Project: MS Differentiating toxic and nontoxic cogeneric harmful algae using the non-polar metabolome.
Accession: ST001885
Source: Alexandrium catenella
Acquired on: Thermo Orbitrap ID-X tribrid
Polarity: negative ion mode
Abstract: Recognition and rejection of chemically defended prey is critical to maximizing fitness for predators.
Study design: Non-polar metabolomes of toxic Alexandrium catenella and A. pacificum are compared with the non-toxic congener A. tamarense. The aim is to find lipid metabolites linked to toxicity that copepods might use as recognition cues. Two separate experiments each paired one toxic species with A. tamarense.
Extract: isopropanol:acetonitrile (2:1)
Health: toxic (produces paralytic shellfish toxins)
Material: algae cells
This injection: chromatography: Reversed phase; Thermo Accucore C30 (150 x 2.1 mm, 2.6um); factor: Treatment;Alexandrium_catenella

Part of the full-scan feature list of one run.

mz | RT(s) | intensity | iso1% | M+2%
1103.477 | 155 | 9.1e4 | - | -
485.433 | 155 | 8.8e4 | - | -
613.385 | 155 | 8.7e4 | - | -
604.425 | 155 | 8.3e4 | - | -
836.590 | 155 | 3.6e5 | 39 | -
990.507 | 155 | 3.6e5 | 56 | -
709.432 | 155 | 2.6e5 | 44 | -
783.457 | 155 | 2.5e5 | 36 | -
641.380 | 155 | 2.4e5 | 34 | -
508.365 | 155 | 2.4e5 | 37 | -
653.381 | 155 | 1.5e5 | - | -
772.558 | 155 | 1.4e5 | 52 | -
795.436 | 155 | 1.4e5 | - | -
865.544 | 155 | 1.3e5 | - | -
884.575 | 155 | 1.2e5 | - | -
911.586 | 155 | 1.2e5 | 48 | -
1741.044 | 155 | 1.2e5 | - | -
889.584 | 155 | 1.1e5 | - | -
964.928 | 155 | 9.2e4 | - | -
925.532 | 155 | 9.0e4 | - | -
835.533 | 155 | 8.8e4 | - | -
825.501 | 155 | 8.1e4 | - | -
702.430 | 155 | 8.0e4 | - | -
671.328 | 155 | 7.6e4 | - | -
927.512 | 156 | 4.5e5 | 61 | -
655.421 | 156 | 3.5e5 | 44 | -
685.407 | 156 | 2.2e5 | 41 | -
767.451 | 156 | 1.6e5 | 50 | -
1091.578 | 156 | 1.5e5 | - | -
828.549 | 156 | 1.4e5 | 50 | -
705.458 | 156 | 1.1e5 | - | -
682.462 | 156 | 1.1e5 | - | -
721.454 | 156 | 1.1e5 | - | -
1325.655 | 156 | 1.1e5 | - | -
1971.026 | 156 | 1.0e5 | - | -
872.538 | 156 | 4.3e5 | 76 | -
679.383 | 156 | 4.2e5 | 48 | 35
562.414 | 156 | 4.0e5 | - | -
475.328 | 156 | 3.1e5 | 29 | -
829.532 | 156 | 2.0e5 | - | -
574.414 | 156 | 1.4e5 | - | -
299.259 | 156 | 1.3e5 | - | -
999.514 | 156 | 1.2e5 | - | -
639.447 | 156 | 9.3e4 | - | -
479.375 | 156 | 9.0e4 | - | -
761.488 | 156 | 9.0e4 | - | -
840.568 | 156 | 7.8e4 | - | -
459.363 | 157 | 4.6e5 | 29 | -
879.494 | 157 | 2.0e5 | 57 | -
683.428 | 157 | 1.6e5 | - | -
619.345 | 157 | 1.5e5 | - | -
573.355 | 157 | 1.2e5 | - | -
678.495 | 157 | 1.1e5 | - | -
1740.040 | 157 | 1.1e5 | - | -
767.511 | 157 | 1.0e5 | - | -
812.553 | 157 | 9.2e4 | - | -
846.538 | 157 | 8.8e4 | - | -
495.370 | 157 | 8.0e4 | - | -
477.344 | 157 | 2.1e5 | - | -
705.399 | 157 | 1.9e5 | 37 | -
439.391 | 157 | 1.8e5 | - | -
870.596 | 157 | 1.6e5 | 70 | -
623.370 | 157 | 1.4e5 | - | -
684.431 | 157 | 1.4e5 | - | -
1973.036 | 157 | 9.5e4 | - | -
857.521 | 157 | 9.5e4 | - | -
840.547 | 157 | 8.5e4 | - | -
375.315 | 158 | 4.1e5 | 23 | 34
963.534 | 158 | 3.7e5 | 81 | -
1162.920 | 158 | 2.3e5 | - | -
159.975 | 158 | 2.2e5 | - | -
729.178 | 158 | 2.0e5 | 53 | -
1009.208 | 158 | 1.5e5 | - | -
643.406 | 158 | 9.8e4 | - | -
715.660 | 158 | 7.7e4 | - | -
853.476 | 158 | 1.6e5 | - | -
664.479 | 158 | 1.5e5 | 53 | -
984.260 | 158 | 1.1e5 | - | -
563.418 | 158 | 1.0e5 | - | -
600.430 | 158 | 9.9e4 | - | -
895.553 | 159 | 2.4e5 | - | -
966.917 | 159 | 1.1e5 | - | -
255.233 | 160 | 2.3e5 | - | -
667.479 | 160 | 2.2e5 | 41 | -
913.509 | 160 | 1.9e5 | - | -
992.522 | 160 | 1.9e5 | 52 | -
1014.535 | 160 | 1.5e5 | 73 | -
711.448 | 160 | 1.2e5 | - | -
685.490 | 160 | 1.2e5 | - | -
770.542 | 160 | 1.0e5 | - | -
915.495 | 160 | 8.0e4 | - | -
173.436 | 160 | 3.4e5 | - | -
721.420 | 160 | 2.7e5 | - | -
929.510 | 160 | 1.9e5 | 81 | 55
902.549 | 160 | 1.9e5 | 40 | -
585.400 | 160 | 1.4e5 | - | -
231.932 | 160 | 1.1e5 | - | -
858.524 | 160 | 8.4e4 | - | -
930.506 | 160 | 8.2e4 | - | -
1974.055 | 160 | 7.8e4 | 137 | -
418.996 | 160 | 7.8e4 | - | -
784.439 | 161 | 1.6e5 | - | -
168.836 | 161 | 1.3e5 | - | -
1327.670 | 161 | 1.1e5 | 83 | -
172.830 | 161 | 8.1e4 | - | -
1566.966 | 161 | 7.6e4 | - | -
937.610 | 161 | 2.4e5 | - | -
597.391 | 161 | 1.8e5 | - | -
170.833 | 161 | 1.7e5 | - | -
998.539 | 161 | 1.4e5 | 61 | -
735.448 | 162 | 3.9e5 | 44 | 17
409.311 | 162 | 2.1e5 | - | -
508.233 | 162 | 1.7e5 | - | -
879.560 | 162 | 1.2e5 | - | -
397.332 | 162 | 9.1e4 | - | -
643.396 | 162 | 7.7e4 | - | -
838.605 | 162 | 3.5e5 | 53 | -
1045.527 | 162 | 2.6e5 | 28 | -
653.427 | 162 | 1.1e5 | - | -
687.448 | 162 | 9.5e4 | - | -
936.606 | 163 | 4.1e5 | - | -
836.532 | 163 | 2.4e5 | - | -
1303.670 | 163 | 2.4e5 | 101 | -
431.299 | 163 | 2.2e5 | - | -
669.458 | 163 | 2.0e5 | 60 | -
1017.472 | 163 | 2.0e5 | 79 | -
1212.916 | 163 | 1.6e5 | 32 | -
719.453 | 163 | 1.2e5 | 69 | -
867.494 | 163 | 8.4e4 | - | -
837.548 | 163 | 3.5e5 | 49 | -
381.174 | 163 | 3.4e5 | - | -
920.611 | 163 | 3.0e5 | 52 | -
508.365 | 163 | 2.8e5 | 34 | -
623.393 | 163 | 2.7e5 | 53 | -
457.298 | 163 | 2.7e5 | - | -
933.593 | 163 | 2.2e5 | - | -
908.647 | 163 | 2.0e5 | 49 | -
909.570 | 163 | 2.0e5 | 54 | -
827.423 | 163 | 1.9e5 | - | -
913.601 | 163 | 1.9e5 | - | -
774.574 | 163 | 1.8e5 | 54 | -
1165.617 | 163 | 1.8e5 | 77 | -
734.413 | 163 | 1.6e5 | - | -
820.475 | 163 | 1.5e5 | - | -
156.981 | 163 | 1.4e5 | - | -
769.466 | 163 | 1.2e5 | - | -
939.616 | 163 | 1.1e5 | - | -
479.339 | 163 | 1.1e5 | - | -
689.466 | 163 | 1.1e5 | - | -
823.532 | 163 | 1.1e5 | - | -
914.513 | 163 | 1.1e5 | - | -
843.489 | 163 | 1.1e5 | - | -
635.416 | 163 | 1.0e5 | - | -
905.530 | 163 | 8.9e4 | - | -
763.523 | 163 | 8.7e4 | - | -
899.511 | 163 | 8.3e4 | - | -
665.406 | 163 | 8.2e4 | - | -
713.402 | 163 | 7.8e4 | - | -
341.269 | 164 | 4.3e5 | - | -
836.508 | 164 | 3.4e5 | 48 | -
668.511 | 164 | 3.1e5 | 54 | -
780.522 | 164 | 2.9e5 | - | -
809.449 | 164 | 2.5e5 | 63 | -
775.477 | 164 | 1.5e5 | - | -
861.504 | 164 | 1.5e5 | - | -
870.454 | 164 | 1.5e5 | - | -
488.339 | 164 | 1.3e5 | - | -
1023.224 | 164 | 1.3e5 | - | -
745.512 | 164 | 1.1e5 | - | -
683.391 | 164 | 1.1e5 | - | -
469.402 | 164 | 1.1e5 | - | -
455.232 | 164 | 1.1e5 | - | -
738.457 | 164 | 1.0e5 | - | -
477.326 | 164 | 9.8e4 | - | -
669.412 | 164 | 9.4e4 | - | -
213.015 | 164 | 7.9e4 | - | -
733.490 | 164 | 7.8e4 | - | -
732.434 | 165 | 2.6e5 | 56 | -
695.391 | 165 | 2.1e5 | - | -
293.176 | 165 | 2.0e5 | - | -
1741.999 | 165 | 1.9e5 | - | -
757.466 | 165 | 1.3e5 | - | -
776.424 | 165 | 1.2e5 | - | -
650.412 | 165 | 7.7e4 | - | -
785.452 | 165 | 2.0e5 | 65 | -
507.222 | 165 | 1.7e5 | - | -
667.396 | 165 | 1.0e5 | - | -
842.563 | 165 | 8.5e4 | - | -
1173.762 | 166 | 2.6e5 | 99 | -
843.548 | 166 | 1.3e5 | - | -
697.407 | 166 | 4.6e5 | - | -
804.925 | 166 | 3.3e5 | - | -
818.083 | 166 | 3.0e5 | - | -
923.447 | 166 | 2.4e5 | 58 | -
1645.919 | 166 | 1.7e5 | - | -
805.915 | 166 | 1.6e5 | - | -
1627.056 | 166 | 1.5e5 | 99 | -
928.450 | 166 | 1.5e5 | - | -
819.098 | 166 | 1.4e5 | - | -
1070.540 | 166 | 1.2e5 | - | -
